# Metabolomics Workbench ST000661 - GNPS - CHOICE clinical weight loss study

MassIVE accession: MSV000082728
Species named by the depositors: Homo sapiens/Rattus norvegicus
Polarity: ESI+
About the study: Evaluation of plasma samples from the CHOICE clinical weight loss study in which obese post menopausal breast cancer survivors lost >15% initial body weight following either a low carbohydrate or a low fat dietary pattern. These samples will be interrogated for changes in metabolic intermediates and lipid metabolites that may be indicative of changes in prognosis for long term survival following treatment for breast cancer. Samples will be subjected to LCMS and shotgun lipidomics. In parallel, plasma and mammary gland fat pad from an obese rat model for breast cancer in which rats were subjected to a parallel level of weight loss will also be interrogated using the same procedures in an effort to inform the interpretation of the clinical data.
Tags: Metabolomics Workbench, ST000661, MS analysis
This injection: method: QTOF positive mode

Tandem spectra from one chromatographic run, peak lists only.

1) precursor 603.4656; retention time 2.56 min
mz = 239.128; I = 15 / mz = 320.191; I = 16 / mz = 321.211; I = 999 / mz = 339.221; I = 76 / mz = 364.268; I = 16 / mz = 365.262; I = 12 / mz = 462.369; I = 14 / mz = 542.227; I = 15 / mz = 543.326; I = 12 / mz = 603.466; I = 706

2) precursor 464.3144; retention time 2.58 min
mz = 282.056; I = 66 / mz = 292.299; I = 90 / mz = 353.015; I = 186 / mz = 372.102; I = 153 / mz = 404.223; I = 119 / mz = 404.241; I = 159 / mz = 428.358; I = 218 / mz = 429.086; I = 191 / mz = 446.357; I = 223 / mz = 464.310; I = 999

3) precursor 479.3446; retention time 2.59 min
mz = 208.166; I = 29 / mz = 218.191; I = 22 / mz = 252.199; I = 28 / mz = 294.244; I = 25 / mz = 294.256; I = 26 / mz = 338.273; I = 28 / mz = 414.944; I = 31 / mz = 443.346; I = 32 / mz = 461.312; I = 43 / mz = 479.349; I = 999

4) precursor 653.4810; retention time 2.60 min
mz = 197.079; I = 54 / mz = 371.227; I = 999 / mz = 477.367; I = 93 / mz = 540.070; I = 110 / mz = 581.244; I = 121 / mz = 618.378; I = 81 / mz = 618.427; I = 59 / mz = 635.401; I = 107 / mz = 636.294; I = 181 / mz = 637.307; I = 386

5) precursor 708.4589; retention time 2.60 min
mz = 184.076; I = 410 / mz = 479.345; I = 337 / mz = 505.391; I = 173 / mz = 513.344; I = 349 / mz = 523.445; I = 176 / mz = 527.030; I = 354 / mz = 589.050; I = 467 / mz = 673.091; I = 299 / mz = 673.135; I = 999 / mz = 690.456; I = 809

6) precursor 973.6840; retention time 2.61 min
mz = 581.246; I = 181 / mz = 582.249; I = 144 / mz = 583.249; I = 34 / mz = 637.308; I = 999 / mz = 638.311; I = 914 / mz = 639.315; I = 307 / mz = 654.335; I = 232 / mz = 655.337; I = 225 / mz = 656.341; I = 72 / mz = 973.677; I = 64

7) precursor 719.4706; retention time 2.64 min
mz = 487.284; I = 30 / mz = 525.375; I = 51 / mz = 613.387; I = 49 / mz = 631.382; I = 150 / mz = 657.788; I = 45 / mz = 659.287; I = 528 / mz = 661.297; I = 61 / mz = 701.454; I = 58 / mz = 701.481; I = 46 / mz = 719.474; I = 999

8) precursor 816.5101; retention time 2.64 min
mz = 177.139; I = 134 / mz = 622.413; I = 315 / mz = 628.477; I = 665 / mz = 637.302; I = 382 / mz = 659.272; I = 389 / mz = 659.319; I = 259 / mz = 756.262; I = 278 / mz = 798.471; I = 999 / mz = 798.511; I = 571 / mz = 798.565; I = 571

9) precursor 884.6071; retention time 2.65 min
mz = 171.100; I = 33 / mz = 505.347; I = 32 / mz = 637.304; I = 33 / mz = 659.290; I = 39 / mz = 699.489; I = 63 / mz = 740.417; I = 47 / mz = 799.578; I = 49 / mz = 866.533; I = 61 / mz = 866.607; I = 64 / mz = 884.599; I = 999

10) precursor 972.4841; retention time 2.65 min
mz = 525.183; I = 30 / mz = 581.246; I = 182 / mz = 635.292; I = 14 / mz = 637.308; I = 999 / mz = 654.335; I = 270 / mz = 972.487; I = 158

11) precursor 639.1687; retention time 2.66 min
mz = 337.024; I = 78 / mz = 338.027; I = 59 / mz = 393.087; I = 44 / mz = 394.089; I = 66 / mz = 395.093; I = 50 / mz = 471.124; I = 44 / mz = 526.184; I = 156 / mz = 527.187; I = 262 / mz = 582.246; I = 380 / mz = 583.250; I = 999

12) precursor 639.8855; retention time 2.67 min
mz = 337.025; I = 61 / mz = 338.026; I = 59 / mz = 339.030; I = 69 / mz = 394.091; I = 58 / mz = 395.093; I = 75 / mz = 471.120; I = 59 / mz = 526.186; I = 144 / mz = 527.186; I = 233 / mz = 582.244; I = 180 / mz = 583.248; I = 999

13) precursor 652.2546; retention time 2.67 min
mz = 184.075; I = 504 / mz = 197.073; I = 313 / mz = 384.955; I = 583 / mz = 463.005; I = 426 / mz = 539.053; I = 862 / mz = 539.095; I = 460 / mz = 617.126; I = 492 / mz = 635.286; I = 999 / mz = 637.272; I = 375 / mz = 637.295; I = 375

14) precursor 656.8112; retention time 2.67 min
mz = 525.181; I = 20 / mz = 526.186; I = 45 / mz = 527.188; I = 86 / mz = 581.244; I = 75 / mz = 582.249; I = 109 / mz = 583.250; I = 390 / mz = 637.306; I = 183 / mz = 638.316; I = 28 / mz = 639.313; I = 999 / mz = 656.814; I = 25

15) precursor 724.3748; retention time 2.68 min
mz = 87.056; I = 7 / mz = 88.078; I = 104 / mz = 534.963; I = 17 / mz = 611.029; I = 119 / mz = 637.296; I = 51 / mz = 637.322; I = 47 / mz = 661.065; I = 38 / mz = 665.387; I = 14 / mz = 724.378; I = 999

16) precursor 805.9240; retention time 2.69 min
mz = 581.244; I = 632 / mz = 637.304; I = 999 / mz = 656.282; I = 243 / mz = 656.307; I = 49 / mz = 736.262; I = 75 / mz = 769.370; I = 107 / mz = 787.515; I = 62 / mz = 794.944; I = 47 / mz = 797.408; I = 786 / mz = 805.921; I = 804

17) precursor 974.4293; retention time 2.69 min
mz = 581.243; I = 165 / mz = 582.246; I = 151 / mz = 637.305; I = 685 / mz = 638.308; I = 999 / mz = 639.310; I = 630 / mz = 640.312; I = 258 / mz = 654.335; I = 156 / mz = 655.335; I = 209 / mz = 656.339; I = 149 / mz = 974.433; I = 399

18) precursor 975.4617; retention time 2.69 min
mz = 581.243; I = 210 / mz = 582.247; I = 98 / mz = 637.305; I = 999 / mz = 638.309; I = 484 / mz = 639.310; I = 59 / mz = 654.334; I = 133 / mz = 655.336; I = 71 / mz = 659.289; I = 820 / mz = 660.291; I = 383 / mz = 975.458; I = 973

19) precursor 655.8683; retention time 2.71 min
mz = 337.025; I = 42 / mz = 525.180; I = 43 / mz = 526.183; I = 136 / mz = 581.243; I = 102 / mz = 582.247; I = 480 / mz = 583.249; I = 58 / mz = 637.305; I = 73 / mz = 638.310; I = 999 / mz = 639.313; I = 184 / mz = 640.316; I = 53

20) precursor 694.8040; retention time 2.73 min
mz = 525.182; I = 108 / mz = 579.538; I = 999 / mz = 581.243; I = 614 / mz = 637.308; I = 919 / mz = 656.281; I = 256 / mz = 659.452; I = 74 / mz = 665.281; I = 68 / mz = 677.463; I = 63 / mz = 686.289; I = 339 / mz = 694.806; I = 571

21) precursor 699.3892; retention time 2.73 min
mz = 526.183; I = 36 / mz = 527.188; I = 56 / mz = 581.244; I = 26 / mz = 582.246; I = 125 / mz = 583.249; I = 293 / mz = 637.303; I = 50 / mz = 638.308; I = 186 / mz = 639.312; I = 999

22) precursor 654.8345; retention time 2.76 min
mz = 337.025; I = 45 / mz = 393.088; I = 41 / mz = 469.119; I = 23 / mz = 525.184; I = 136 / mz = 526.185; I = 12 / mz = 581.244; I = 498 / mz = 582.248; I = 87 / mz = 637.308; I = 999 / mz = 638.310; I = 306

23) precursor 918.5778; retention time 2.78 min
mz = 282.278; I = 18 / mz = 525.184; I = 25 / mz = 581.245; I = 124 / mz = 637.307; I = 461 / mz = 865.582; I = 13 / mz = 869.277; I = 10 / mz = 883.567; I = 9 / mz = 900.546; I = 10 / mz = 900.600; I = 36 / mz = 918.581; I = 999

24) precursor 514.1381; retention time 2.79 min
mz = 73.049; I = 37 / mz = 135.063; I = 502 / mz = 324.986; I = 77 / mz = 341.022; I = 474 / mz = 342.995; I = 356 / mz = 402.990; I = 172 / mz = 403.033; I = 999 / mz = 403.049; I = 558 / mz = 419.013; I = 131 / mz = 419.081; I = 87

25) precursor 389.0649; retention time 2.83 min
mz = 116.969; I = 320 / mz = 134.978; I = 44 / mz = 152.989; I = 20 / mz = 195.036; I = 999 / mz = 329.008; I = 15 / mz = 371.055; I = 182 / mz = 389.066; I = 53

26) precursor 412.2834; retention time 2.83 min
mz = 116.968; I = 304 / mz = 176.065; I = 59 / mz = 184.075; I = 120 / mz = 191.141; I = 153 / mz = 195.035; I = 274 / mz = 214.083; I = 65 / mz = 217.019; I = 999 / mz = 218.023; I = 817 / mz = 218.084; I = 98 / mz = 394.338; I = 132

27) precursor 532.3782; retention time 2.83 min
mz = 59.062; I = 16 / mz = 59.070; I = 24 / mz = 104.105; I = 80 / mz = 411.313; I = 64 / mz = 437.340; I = 66 / mz = 473.304; I = 542 / mz = 532.373; I = 999

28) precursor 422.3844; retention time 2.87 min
mz = 89.064; I = 187 / mz = 133.086; I = 72 / mz = 151.098; I = 194 / mz = 228.141; I = 116 / mz = 319.286; I = 999 / mz = 321.212; I = 324 / mz = 404.367; I = 180 / mz = 405.355; I = 506 / mz = 405.375; I = 127 / mz = 422.382; I = 430

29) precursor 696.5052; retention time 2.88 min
mz = 293.213; I = 137 / mz = 309.279; I = 94 / mz = 367.256; I = 91 / mz = 561.368; I = 86 / mz = 561.391; I = 123 / mz = 627.467; I = 326 / mz = 636.291; I = 108 / mz = 645.478; I = 109 / mz = 661.432; I = 93 / mz = 696.507; I = 999

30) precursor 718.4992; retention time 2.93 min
mz = 184.071; I = 80 / mz = 524.375; I = 105 / mz = 533.413; I = 51 / mz = 548.418; I = 41 / mz = 660.470; I = 34 / mz = 682.496; I = 69 / mz = 700.464; I = 158 / mz = 700.487; I = 145 / mz = 701.459; I = 87 / mz = 718.489; I = 999

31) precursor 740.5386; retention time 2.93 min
mz = 441.249; I = 433 / mz = 493.386; I = 458 / mz = 546.380; I = 340 / mz = 622.407; I = 514 / mz = 622.441; I = 666 / mz = 662.469; I = 999 / mz = 687.497; I = 763 / mz = 705.215; I = 258 / mz = 705.508; I = 354 / mz = 722.510; I = 293

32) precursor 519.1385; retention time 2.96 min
mz = 147.065; I = 149 / mz = 221.087; I = 81 / mz = 265.022; I = 84 / mz = 281.051; I = 999 / mz = 299.058; I = 103 / mz = 326.966; I = 197 / mz = 341.017; I = 178 / mz = 415.039; I = 261 / mz = 503.106; I = 349 / mz = 519.141; I = 408

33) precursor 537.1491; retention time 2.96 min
mz = 207.032; I = 97 / mz = 223.063; I = 276 / mz = 266.999; I = 280 / mz = 267.019; I = 56 / mz = 281.051; I = 366 / mz = 297.088; I = 75 / mz = 355.071; I = 999 / mz = 371.103; I = 973 / mz = 503.107; I = 92 / mz = 519.136; I = 92

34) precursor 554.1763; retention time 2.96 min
mz = 207.033; I = 170 / mz = 223.064; I = 456 / mz = 267.000; I = 324 / mz = 281.052; I = 387 / mz = 297.083; I = 103 / mz = 355.071; I = 999 / mz = 371.102; I = 934 / mz = 519.141; I = 65 / mz = 537.151; I = 98 / mz = 554.177; I = 187

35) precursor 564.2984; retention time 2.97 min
mz = 161.967; I = 117 / mz = 281.052; I = 79 / mz = 312.974; I = 111 / mz = 372.057; I = 91 / mz = 392.296; I = 201 / mz = 443.224; I = 970 / mz = 461.221; I = 101 / mz = 504.112; I = 351 / mz = 504.278; I = 999 / mz = 504.292; I = 361

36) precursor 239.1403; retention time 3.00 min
mz = 84.084; I = 113 / mz = 105.035; I = 193 / mz = 127.049; I = 162 / mz = 154.086; I = 84 / mz = 155.045; I = 126 / mz = 163.079; I = 140 / mz = 163.095; I = 65 / mz = 170.085; I = 66 / mz = 197.092; I = 453 / mz = 239.140; I = 999

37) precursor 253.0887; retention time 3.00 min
mz = 59.064; I = 397 / mz = 59.092; I = 14 / mz = 88.938; I = 27 / mz = 114.953; I = 43 / mz = 116.968; I = 779 / mz = 134.978; I = 76 / mz = 152.992; I = 20 / mz = 177.023; I = 14 / mz = 195.035; I = 999 / mz = 253.085; I = 69

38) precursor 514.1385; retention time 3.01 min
mz = 73.047; I = 59 / mz = 135.062; I = 459 / mz = 197.077; I = 104 / mz = 341.019; I = 316 / mz = 387.007; I = 56 / mz = 402.972; I = 58 / mz = 403.035; I = 999 / mz = 419.062; I = 416 / mz = 479.098; I = 747 / mz = 497.114; I = 335

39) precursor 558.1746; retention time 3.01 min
mz = 225.060; I = 334 / mz = 268.996; I = 226 / mz = 283.049; I = 274 / mz = 357.067; I = 731 / mz = 358.069; I = 288 / mz = 359.066; I = 693 / mz = 373.099; I = 979 / mz = 374.100; I = 450 / mz = 375.098; I = 999 / mz = 558.173; I = 381

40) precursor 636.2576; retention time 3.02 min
mz = 384.954; I = 236 / mz = 441.989; I = 59 / mz = 446.968; I = 268 / mz = 463.000; I = 515 / mz = 464.981; I = 46 / mz = 525.017; I = 999 / mz = 541.048; I = 669 / mz = 576.096; I = 357 / mz = 601.083; I = 146 / mz = 618.005; I = 60

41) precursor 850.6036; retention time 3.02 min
mz = 293.213; I = 332 / mz = 505.353; I = 563 / mz = 521.347; I = 642 / mz = 643.460; I = 419 / mz = 667.462; I = 334 / mz = 790.515; I = 238 / mz = 791.448; I = 620 / mz = 797.556; I = 804 / mz = 815.571; I = 999 / mz = 832.582; I = 307

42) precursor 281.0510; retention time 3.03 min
mz = 73.050; I = 39 / mz = 179.001; I = 32 / mz = 191.000; I = 42 / mz = 192.980; I = 33 / mz = 205.013; I = 45 / mz = 207.031; I = 52 / mz = 248.989; I = 325 / mz = 265.020; I = 248 / mz = 267.000; I = 42 / mz = 281.052; I = 999

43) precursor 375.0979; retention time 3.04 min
mz = 248.986; I = 118 / mz = 250.966; I = 132 / mz = 254.966; I = 101 / mz = 269.000; I = 425 / mz = 270.000; I = 159 / mz = 270.995; I = 537 / mz = 314.985; I = 166 / mz = 357.068; I = 113 / mz = 359.068; I = 999 / mz = 375.098; I = 692

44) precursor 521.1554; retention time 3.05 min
mz = 73.050; I = 104 / mz = 147.067; I = 195 / mz = 223.066; I = 124 / mz = 281.053; I = 999 / mz = 282.052; I = 442 / mz = 283.051; I = 967 / mz = 326.975; I = 136 / mz = 328.963; I = 293 / mz = 417.038; I = 374 / mz = 505.106; I = 697

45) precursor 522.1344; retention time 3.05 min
mz = 73.047; I = 102 / mz = 281.048; I = 371 / mz = 282.058; I = 200 / mz = 283.049; I = 583 / mz = 284.046; I = 313 / mz = 327.967; I = 346 / mz = 329.954; I = 183 / mz = 417.053; I = 165 / mz = 506.118; I = 272 / mz = 522.140; I = 999

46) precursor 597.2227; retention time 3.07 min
mz = 59.065; I = 999 / mz = 59.088; I = 55 / mz = 60.084; I = 185 / mz = 281.044; I = 135 / mz = 372.100; I = 207 / mz = 416.046; I = 73 / mz = 537.074; I = 228 / mz = 562.155; I = 127 / mz = 562.175; I = 85 / mz = 579.097; I = 86

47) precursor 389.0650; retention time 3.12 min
mz = 116.969; I = 340 / mz = 134.979; I = 55 / mz = 152.989; I = 26 / mz = 195.036; I = 999 / mz = 329.007; I = 15 / mz = 371.056; I = 157 / mz = 389.067; I = 52

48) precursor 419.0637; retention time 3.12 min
mz = 135.063; I = 185 / mz = 326.967; I = 999 / mz = 328.945; I = 61 / mz = 341.018; I = 116 / mz = 343.000; I = 467 / mz = 344.978; I = 61 / mz = 359.030; I = 204 / mz = 386.936; I = 97 / mz = 403.036; I = 300 / mz = 419.069; I = 69

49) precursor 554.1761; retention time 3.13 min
mz = 207.033; I = 113 / mz = 223.063; I = 273 / mz = 267.000; I = 219 / mz = 281.052; I = 234 / mz = 297.081; I = 71 / mz = 341.022; I = 35 / mz = 355.071; I = 717 / mz = 371.102; I = 999 / mz = 537.151; I = 74 / mz = 554.176; I = 139

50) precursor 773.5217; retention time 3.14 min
mz = 184.072; I = 16 / mz = 195.035; I = 26 / mz = 491.256; I = 18 / mz = 614.510; I = 20 / mz = 674.432; I = 21 / mz = 713.382; I = 21 / mz = 755.419; I = 16 / mz = 755.487; I = 30 / mz = 755.515; I = 105 / mz = 773.525; I = 999

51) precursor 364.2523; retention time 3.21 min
mz = 95.088; I = 21 / mz = 116.970; I = 18 / mz = 255.260; I = 53 / mz = 273.263; I = 18 / mz = 323.226; I = 999 / mz = 327.289; I = 30 / mz = 329.297; I = 268 / mz = 341.236; I = 122 / mz = 347.307; I = 114 / mz = 364.255; I = 20

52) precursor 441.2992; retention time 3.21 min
mz = 137.102; I = 196 / mz = 149.133; I = 267 / mz = 177.128; I = 125 / mz = 193.154; I = 79 / mz = 323.225; I = 410 / mz = 355.879; I = 108 / mz = 381.283; I = 111 / mz = 399.306; I = 76 / mz = 423.285; I = 78 / mz = 441.305; I = 999

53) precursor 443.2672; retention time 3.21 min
mz = 279.087; I = 16 / mz = 281.046; I = 15 / mz = 309.210; I = 999 / mz = 323.227; I = 164 / mz = 327.221; I = 84 / mz = 365.235; I = 20 / mz = 383.248; I = 129 / mz = 383.288; I = 16 / mz = 425.270; I = 20 / mz = 443.267; I = 774

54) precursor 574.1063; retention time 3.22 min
mz = 135.063; I = 146 / mz = 197.079; I = 128 / mz = 384.953; I = 354 / mz = 388.979; I = 137 / mz = 400.984; I = 449 / mz = 463.000; I = 999 / mz = 479.030; I = 525 / mz = 539.070; I = 787 / mz = 557.074; I = 127 / mz = 574.106; I = 227

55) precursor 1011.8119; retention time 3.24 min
mz = 309.209; I = 43 / mz = 383.248; I = 25 / mz = 401.261; I = 18 / mz = 635.495; I = 33 / mz = 653.507; I = 34 / mz = 665.402; I = 10 / mz = 667.520; I = 999 / mz = 727.540; I = 112 / mz = 1011.815; I = 995

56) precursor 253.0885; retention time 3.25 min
mz = 59.064; I = 410 / mz = 88.937; I = 25 / mz = 114.952; I = 40 / mz = 116.968; I = 754 / mz = 134.978; I = 60 / mz = 152.989; I = 29 / mz = 159.013; I = 11 / mz = 195.036; I = 999 / mz = 253.091; I = 92

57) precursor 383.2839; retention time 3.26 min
mz = 322.221; I = 18 / mz = 323.225; I = 999 / mz = 324.229; I = 42 / mz = 341.237; I = 122 / mz = 365.322; I = 20

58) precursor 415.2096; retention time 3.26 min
mz = 73.052; I = 17 / mz = 155.066; I = 17 / mz = 217.024; I = 15 / mz = 221.056; I = 37 / mz = 267.000; I = 119 / mz = 303.092; I = 23 / mz = 326.965; I = 24 / mz = 355.071; I = 168 / mz = 355.102; I = 51 / mz = 415.210; I = 999

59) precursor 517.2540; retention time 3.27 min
mz = 135.063; I = 46 / mz = 136.063; I = 47 / mz = 148.891; I = 40 / mz = 232.982; I = 305 / mz = 250.993; I = 50 / mz = 344.011; I = 75 / mz = 405.027; I = 50 / mz = 406.033; I = 256 / mz = 422.064; I = 117 / mz = 517.254; I = 999

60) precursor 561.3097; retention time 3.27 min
mz = 217.019; I = 999 / mz = 248.124; I = 54 / mz = 266.999; I = 37 / mz = 501.254; I = 51 / mz = 501.279; I = 346 / mz = 501.343; I = 34 / mz = 519.283; I = 130 / mz = 520.249; I = 191 / mz = 543.377; I = 177 / mz = 561.309; I = 291

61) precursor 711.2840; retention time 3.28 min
mz = 146.871; I = 14 / mz = 232.982; I = 61 / mz = 324.907; I = 122 / mz = 366.949; I = 22 / mz = 384.962; I = 33 / mz = 427.012; I = 999 / mz = 445.024; I = 125 / mz = 446.968; I = 18 / mz = 696.234; I = 15 / mz = 711.282; I = 925

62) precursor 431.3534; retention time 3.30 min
mz = 116.968; I = 278 / mz = 134.981; I = 49 / mz = 195.036; I = 762 / mz = 237.083; I = 999 / mz = 326.970; I = 54 / mz = 326.987; I = 37 / mz = 343.005; I = 53 / mz = 389.340; I = 48 / mz = 415.035; I = 87 / mz = 431.355; I = 939

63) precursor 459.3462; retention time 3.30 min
mz = 265.197; I = 17 / mz = 328.995; I = 57 / mz = 399.263; I = 105 / mz = 399.323; I = 259 / mz = 399.346; I = 21 / mz = 459.346; I = 999

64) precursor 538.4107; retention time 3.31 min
mz = 223.062; I = 122 / mz = 239.134; I = 175 / mz = 241.139; I = 215 / mz = 313.284; I = 89 / mz = 337.271; I = 185 / mz = 337.299; I = 116 / mz = 356.074; I = 95 / mz = 503.376; I = 455 / mz = 520.379; I = 173 / mz = 538.412; I = 999

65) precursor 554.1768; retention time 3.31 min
mz = 207.031; I = 103 / mz = 223.063; I = 275 / mz = 267.000; I = 271 / mz = 281.052; I = 237 / mz = 297.082; I = 65 / mz = 355.072; I = 670 / mz = 371.101; I = 999 / mz = 519.143; I = 64 / mz = 537.150; I = 123 / mz = 554.179; I = 136

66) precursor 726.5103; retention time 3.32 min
mz = 293.211; I = 115 / mz = 441.982; I = 126 / mz = 463.002; I = 88 / mz = 532.361; I = 89 / mz = 543.394; I = 118 / mz = 577.450; I = 182 / mz = 613.099; I = 105 / mz = 691.470; I = 183 / mz = 691.497; I = 86 / mz = 726.517; I = 999

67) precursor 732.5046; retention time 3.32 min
mz = 229.144; I = 14 / mz = 277.215; I = 15 / mz = 369.180; I = 14 / mz = 441.255; I = 12 / mz = 550.235; I = 52 / mz = 672.483; I = 38 / mz = 714.475; I = 143 / mz = 715.492; I = 30 / mz = 730.193; I = 35 / mz = 732.497; I = 999

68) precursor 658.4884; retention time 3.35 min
mz = 213.116; I = 96 / mz = 227.128; I = 71 / mz = 385.226; I = 294 / mz = 467.382; I = 153 / mz = 469.356; I = 174 / mz = 483.365; I = 81 / mz = 623.164; I = 213 / mz = 623.453; I = 401 / mz = 641.468; I = 85 / mz = 658.489; I = 999

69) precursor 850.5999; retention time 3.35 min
mz = 293.214; I = 50 / mz = 294.213; I = 32 / mz = 505.356; I = 38 / mz = 521.352; I = 76 / mz = 523.359; I = 34 / mz = 797.559; I = 63 / mz = 815.571; I = 179 / mz = 832.589; I = 47 / mz = 833.563; I = 47 / mz = 850.588; I = 999

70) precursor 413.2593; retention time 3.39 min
mz = 116.969; I = 144 / mz = 195.038; I = 252 / mz = 217.017; I = 182 / mz = 219.024; I = 230 / mz = 232.985; I = 999 / mz = 279.193; I = 225 / mz = 293.003; I = 779 / mz = 353.065; I = 219 / mz = 353.233; I = 109 / mz = 413.254; I = 507

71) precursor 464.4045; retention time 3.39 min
mz = 177.091; I = 199 / mz = 178.095; I = 118 / mz = 207.032; I = 120 / mz = 223.064; I = 144 / mz = 400.369; I = 108 / mz = 404.361; I = 167 / mz = 418.377; I = 156 / mz = 428.361; I = 203 / mz = 429.091; I = 132 / mz = 446.371; I = 999

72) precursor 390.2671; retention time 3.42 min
mz = 116.968; I = 419 / mz = 117.971; I = 116 / mz = 134.977; I = 50 / mz = 195.036; I = 927 / mz = 196.039; I = 785 / mz = 349.242; I = 999 / mz = 349.271; I = 72 / mz = 367.253; I = 139 / mz = 372.059; I = 298 / mz = 372.084; I = 33

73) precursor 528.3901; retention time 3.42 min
mz = 341.023; I = 113 / mz = 403.033; I = 123 / mz = 403.041; I = 123 / mz = 417.053; I = 492 / mz = 460.949; I = 132 / mz = 469.381; I = 177 / mz = 487.396; I = 999 / mz = 493.353; I = 182 / mz = 510.379; I = 323 / mz = 528.398; I = 305

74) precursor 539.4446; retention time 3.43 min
mz = 59.063; I = 345 / mz = 247.137; I = 53 / mz = 338.277; I = 125 / mz = 483.312; I = 149 / mz = 521.387; I = 194 / mz = 521.397; I = 77 / mz = 539.438; I = 999

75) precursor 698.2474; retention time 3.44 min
mz = 355.074; I = 306 / mz = 504.376; I = 316 / mz = 524.965; I = 490 / mz = 525.024; I = 399 / mz = 586.981; I = 330 / mz = 587.031; I = 999 / mz = 603.004; I = 443 / mz = 603.067; I = 380 / mz = 638.168; I = 310 / mz = 663.055; I = 400

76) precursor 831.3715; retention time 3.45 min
mz = 195.035; I = 404 / mz = 442.994; I = 60 / mz = 581.284; I = 51 / mz = 603.024; I = 65 / mz = 619.013; I = 135 / mz = 637.338; I = 106 / mz = 637.360; I = 118 / mz = 813.062; I = 101 / mz = 813.541; I = 51 / mz = 831.374; I = 999

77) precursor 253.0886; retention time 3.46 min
mz = 59.064; I = 481 / mz = 88.939; I = 23 / mz = 114.953; I = 41 / mz = 116.968; I = 793 / mz = 134.979; I = 57 / mz = 152.991; I = 22 / mz = 193.093; I = 15 / mz = 195.036; I = 999 / mz = 253.091; I = 84

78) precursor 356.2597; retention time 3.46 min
mz = 79.057; I = 28 / mz = 107.049; I = 33 / mz = 164.109; I = 999 / mz = 191.143; I = 132 / mz = 219.126; I = 188 / mz = 268.003; I = 572 / mz = 338.244; I = 175 / mz = 356.255; I = 347

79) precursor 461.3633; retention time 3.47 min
mz = 151.075; I = 86 / mz = 167.071; I = 184 / mz = 181.137; I = 94 / mz = 195.037; I = 100 / mz = 207.160; I = 57 / mz = 263.268; I = 48 / mz = 401.337; I = 356 / mz = 419.352; I = 262 / mz = 443.348; I = 262 / mz = 461.369; I = 999

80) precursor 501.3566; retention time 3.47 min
mz = 195.037; I = 81 / mz = 340.297; I = 18 / mz = 363.262; I = 92 / mz = 381.265; I = 227 / mz = 441.284; I = 139 / mz = 460.355; I = 83 / mz = 466.363; I = 146 / mz = 501.354; I = 999

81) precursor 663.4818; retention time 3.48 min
mz = 171.100; I = 29 / mz = 277.224; I = 46 / mz = 369.268; I = 32 / mz = 407.254; I = 22 / mz = 491.346; I = 49 / mz = 645.401; I = 28 / mz = 645.434; I = 85 / mz = 645.472; I = 256 / mz = 645.507; I = 28 / mz = 663.481; I = 999

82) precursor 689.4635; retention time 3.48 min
mz = 195.036; I = 103 / mz = 195.056; I = 17 / mz = 259.201; I = 12 / mz = 277.222; I = 16 / mz = 501.354; I = 25 / mz = 505.384; I = 11 / mz = 517.383; I = 6 / mz = 671.457; I = 82 / mz = 671.492; I = 6 / mz = 689.465; I = 999

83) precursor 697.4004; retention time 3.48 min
mz = 217.017; I = 531 / mz = 485.361; I = 33 / mz = 503.373; I = 999 / mz = 523.973; I = 36 / mz = 581.239; I = 17 / mz = 585.978; I = 44 / mz = 602.020; I = 27 / mz = 637.307; I = 86 / mz = 662.046; I = 55 / mz = 697.402; I = 678

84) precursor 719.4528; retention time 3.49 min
mz = 462.239; I = 36 / mz = 493.326; I = 37 / mz = 518.341; I = 33 / mz = 525.352; I = 43 / mz = 563.344; I = 45 / mz = 631.363; I = 67 / mz = 631.387; I = 58 / mz = 701.443; I = 30 / mz = 701.476; I = 124 / mz = 719.451; I = 999

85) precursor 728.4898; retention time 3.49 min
mz = 125.004; I = 10 / mz = 135.076; I = 8 / mz = 184.072; I = 104 / mz = 227.118; I = 7 / mz = 465.008; I = 54 / mz = 538.025; I = 27 / mz = 615.106; I = 23 / mz = 692.317; I = 36 / mz = 710.505; I = 6 / mz = 728.492; I = 999

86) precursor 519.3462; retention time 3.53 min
mz = 147.070; I = 50 / mz = 195.036; I = 39 / mz = 281.051; I = 81 / mz = 341.014; I = 269 / mz = 363.259; I = 158 / mz = 502.345; I = 124 / mz = 503.113; I = 155 / mz = 519.339; I = 999

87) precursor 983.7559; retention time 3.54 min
mz = 184.073; I = 22 / mz = 503.371; I = 999 / mz = 655.424; I = 17 / mz = 923.599; I = 35 / mz = 965.559; I = 41 / mz = 965.634; I = 60 / mz = 965.684; I = 62 / mz = 966.699; I = 21 / mz = 980.506; I = 21 / mz = 983.755; I = 214

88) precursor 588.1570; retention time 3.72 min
mz = 135.063; I = 462 / mz = 326.966; I = 749 / mz = 388.984; I = 127 / mz = 403.034; I = 187 / mz = 415.037; I = 746 / mz = 465.049; I = 135 / mz = 477.054; I = 999 / mz = 493.084; I = 284 / mz = 553.121; I = 265 / mz = 588.155; I = 190

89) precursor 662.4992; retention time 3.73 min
mz = 306.209; I = 25 / mz = 341.310; I = 19 / mz = 477.374; I = 19 / mz = 626.478; I = 28 / mz = 626.490; I = 17 / mz = 644.448; I = 50 / mz = 644.492; I = 284 / mz = 645.418; I = 34 / mz = 645.453; I = 23 / mz = 662.494; I = 999

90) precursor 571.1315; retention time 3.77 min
mz = 135.062; I = 573 / mz = 326.968; I = 782 / mz = 388.980; I = 285 / mz = 403.015; I = 207 / mz = 415.034; I = 682 / mz = 460.951; I = 222 / mz = 477.052; I = 999 / mz = 493.083; I = 183 / mz = 553.127; I = 600 / mz = 554.124; I = 195

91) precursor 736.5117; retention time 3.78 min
mz = 439.274; I = 368 / mz = 439.304; I = 276 / mz = 491.375; I = 875 / mz = 518.378; I = 299 / mz = 546.347; I = 307 / mz = 676.446; I = 456 / mz = 676.513; I = 342 / mz = 701.513; I = 929 / mz = 718.482; I = 353 / mz = 718.530; I = 999

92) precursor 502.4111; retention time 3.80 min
mz = 95.084; I = 16 / mz = 155.105; I = 56 / mz = 178.050; I = 33 / mz = 229.143; I = 375 / mz = 239.238; I = 26 / mz = 313.276; I = 591 / mz = 383.311; I = 32 / mz = 467.371; I = 999 / mz = 467.393; I = 72 / mz = 502.411; I = 211

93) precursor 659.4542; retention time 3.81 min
mz = 195.040; I = 37 / mz = 293.213; I = 45 / mz = 342.311; I = 37 / mz = 465.313; I = 29 / mz = 487.333; I = 29 / mz = 624.397; I = 50 / mz = 641.129; I = 34 / mz = 641.461; I = 236 / mz = 657.379; I = 68 / mz = 659.453; I = 999

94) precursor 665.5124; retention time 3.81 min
mz = 155.104; I = 47 / mz = 195.030; I = 52 / mz = 293.206; I = 192 / mz = 464.352; I = 161 / mz = 505.348; I = 84 / mz = 559.415; I = 265 / mz = 647.457; I = 999 / mz = 647.492; I = 761 / mz = 663.256; I = 289 / mz = 663.378; I = 193

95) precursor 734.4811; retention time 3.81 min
mz = 437.246; I = 140 / mz = 452.277; I = 142 / mz = 521.359; I = 153 / mz = 549.402; I = 209 / mz = 616.169; I = 166 / mz = 633.211; I = 169 / mz = 716.453; I = 269 / mz = 716.493; I = 999 / mz = 716.530; I = 179 / mz = 717.481; I = 777

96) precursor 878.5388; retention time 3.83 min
mz = 184.072; I = 102 / mz = 594.372; I = 70 / mz = 597.491; I = 21 / mz = 640.390; I = 33 / mz = 695.501; I = 18 / mz = 712.401; I = 67 / mz = 819.479; I = 43 / mz = 843.558; I = 21 / mz = 860.554; I = 48 / mz = 878.543; I = 999

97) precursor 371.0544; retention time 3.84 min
mz = 73.049; I = 166 / mz = 116.969; I = 443 / mz = 195.035; I = 825 / mz = 250.968; I = 181 / mz = 267.000; I = 690 / mz = 268.950; I = 136 / mz = 281.053; I = 124 / mz = 329.010; I = 218 / mz = 355.071; I = 999 / mz = 371.055; I = 999

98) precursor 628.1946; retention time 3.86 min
mz = 223.064; I = 378 / mz = 267.000; I = 248 / mz = 281.052; I = 266 / mz = 297.083; I = 130 / mz = 341.019; I = 251 / mz = 355.071; I = 999 / mz = 371.102; I = 837 / mz = 429.089; I = 225 / mz = 445.121; I = 362 / mz = 628.197; I = 310

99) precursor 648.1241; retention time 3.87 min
mz = 135.063; I = 530 / mz = 223.064; I = 372 / mz = 267.000; I = 522 / mz = 281.050; I = 563 / mz = 341.020; I = 368 / mz = 355.069; I = 828 / mz = 475.004; I = 945 / mz = 537.020; I = 999 / mz = 553.054; I = 674 / mz = 648.122; I = 473

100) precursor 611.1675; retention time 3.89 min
mz = 221.085; I = 68 / mz = 223.065; I = 214 / mz = 267.000; I = 212 / mz = 281.053; I = 102 / mz = 341.017; I = 146 / mz = 355.070; I = 999 / mz = 371.102; I = 756 / mz = 429.089; I = 88 / mz = 445.120; I = 130 / mz = 593.158; I = 142
